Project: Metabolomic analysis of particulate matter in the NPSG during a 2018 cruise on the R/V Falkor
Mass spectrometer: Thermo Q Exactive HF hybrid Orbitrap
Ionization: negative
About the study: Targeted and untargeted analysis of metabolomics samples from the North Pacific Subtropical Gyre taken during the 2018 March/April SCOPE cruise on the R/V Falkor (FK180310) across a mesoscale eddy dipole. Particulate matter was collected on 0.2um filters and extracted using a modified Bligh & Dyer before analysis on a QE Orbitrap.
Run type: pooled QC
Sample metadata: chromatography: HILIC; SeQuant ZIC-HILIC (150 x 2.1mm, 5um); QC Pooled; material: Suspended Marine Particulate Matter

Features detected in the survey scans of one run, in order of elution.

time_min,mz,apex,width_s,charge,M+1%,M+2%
1.63,108.019,2.7e5,17,-,-,-
1.63,61.009,1.9e5,41,-,-,-
1.63,97.040,1.7e5,20,-,-,-
1.63,172.062,1.6e5,15,-,-,-
1.63,229.144,1.5e5,18,-,-,-
1.63,495.836,1.4e5,11,-,-,-
1.63,183.066,1.4e5,9,-,-,-
1.65,105.045,6.5e5,10,-,-,-
1.65,121.051,6.0e5,10,-,-,-
1.65,118.040,6.0e5,6,-,-,-
1.65,171.067,5.5e5,8,-,-,-
1.65,131.035,5.5e5,7,-,-,-
1.65,157.051,5.4e5,7,-,-,-
1.65,133.051,4.7e5,14,-,-,-
1.65,135.970,3.7e5,90,-,-,-
1.65,171.138,3.4e5,16,-,-,-
1.65,144.056,2.9e5,10,-,-,-
1.65,162.067,2.5e5,10,-,-,-
1.65,90.009,2.4e5,14,-,-,-
1.65,133.040,2.4e5,7,-,-,-
1.65,119.060,1.8e5,7,-,-,-
1.65,190.073,1.8e5,8,-,-,-
1.65,116.024,1.7e5,5,-,-,-
1.65,174.078,1.7e5,6,-,-,-
1.65,202.073,1.6e5,14,-,-,-
1.65,123.901,1.4e5,51,-,-,-
1.65,401.872,1.4e5,12,-,-,-
1.65,210.078,1.4e5,8,-,-,-
1.65,161.046,1.1e5,10,-,-,-
1.65,137.035,1.1e5,16,-,-,-
1.65,335.900,1.1e5,9,-,-,-
1.65,164.082,1.1e5,10,-,-,-
1.65,213.073,1.1e5,7,-,-,-
1.66,209.095,1.8e5,7,-,-,-
1.66,165.019,1.3e5,11,-,-,-
1.66,311.169,9.7e4,14,-,-,-
1.68,68.013,6.6e5,3,-,-,-
1.68,65.997,4.9e5,9,-,-,-
1.68,150.066,4.4e5,13,-,-,-
1.68,111.055,3.4e5,8,-,-,-
1.68,114.019,2.3e5,18,-,-,-
1.68,356.885,1.9e5,18,-,-,-
1.68,108.056,1.5e5,7,-,-,-
1.68,165.040,1.3e5,6,-,-,-
1.68,109.999,1.1e5,11,-,-,-
1.68,163.963,8.4e4,5,-,-,-
1.68,127.050,8.0e4,6,-,-,-
1.69,163.062,4.9e5,8,-,-,-
1.69,136.051,4.5e5,9,-,-,-
1.69,123.055,4.2e5,18,-,-,-
1.69,122.035,3.4e5,16,-,-,-
1.69,147.067,3.3e5,7,-,-,-
1.69,186.078,3.2e5,12,-,-,-
1.69,99.019,2.5e5,8,-,-,-
1.69,173.082,2.5e5,13,-,-,-
1.69,111.019,2.1e5,28,-,-,-
1.69,149.046,2.0e5,26,-,-,-
1.69,225.089,1.8e5,8,-,-,-
1.69,165.077,1.6e5,9,-,-,-
1.69,135.055,1.5e5,7,-,-,-
1.69,135.067,1.3e5,23,-,-,-
1.69,329.161,9.5e4,7,-,-,-
1.71,375.203,2.1e5,35,-,-,-
1.71,199.134,1.2e5,24,-,-,-
1.71,150.055,8.3e4,15,-,-,-
1.72,114.935,5.5e5,4,-,-,-
1.72,632.794,1.5e5,6,-,-,-
1.72,227.092,1.3e5,10,-,-,-
1.72,331.140,1.2e5,11,-,-,-
1.72,378.874,1.0e5,16,-,-,-
1.72,665.780,9.8e4,10,-,-,-
1.74,182.955,9.4e4,6,-,-,-
1.74,153.091,8.9e4,11,-,-,-
1.75,60.870,6.8e5,17,-,-,-
1.75,143.107,4.8e5,22,-,-,-
1.75,227.201,1.4e5,12,-,-,-
1.75,559.815,1.4e5,20,-,-,-
1.75,215.165,1.2e5,7,-,-,-
1.75,183.102,8.7e4,10,-,-,-
1.77,124.998,1.2e5,21,-,-,-
1.77,78.918,1.1e5,13,-,-,-
1.77,142.962,1.1e5,7,-,-,-
1.77,96.984,9.0e4,9,-,-,-
1.79,80.916,1.4e5,41,-,-,-
1.79,83.049,1.3e5,7,-,-,-
1.79,125.060,9.7e4,8,-,-,-
1.80,114.935,6.5e5,9,-,-,-
1.80,76.990,1.3e5,20,-,-,-
1.80,205.159,1.1e5,9,-,-,-
1.82,136.051,5.1e5,4,-,-,-
1.82,107.043,4.4e5,7,-,-,-
1.82,110.043,1.3e5,14,-,-,-
1.82,225.089,9.1e4,7,-,-,-
1.83,242.176,1.9e5,5,-,-,-
1.83,213.073,1.1e5,12,-,-,-
1.85,60.967,6.9e5,9,-,-,-
1.85,61.002,4.8e5,9,-,-,-
1.85,389.871,1.7e5,72,-,-,-
1.85,123.970,7.6e4,7,-,-,-
1.87,146.035,1.1e5,7,-,-,-
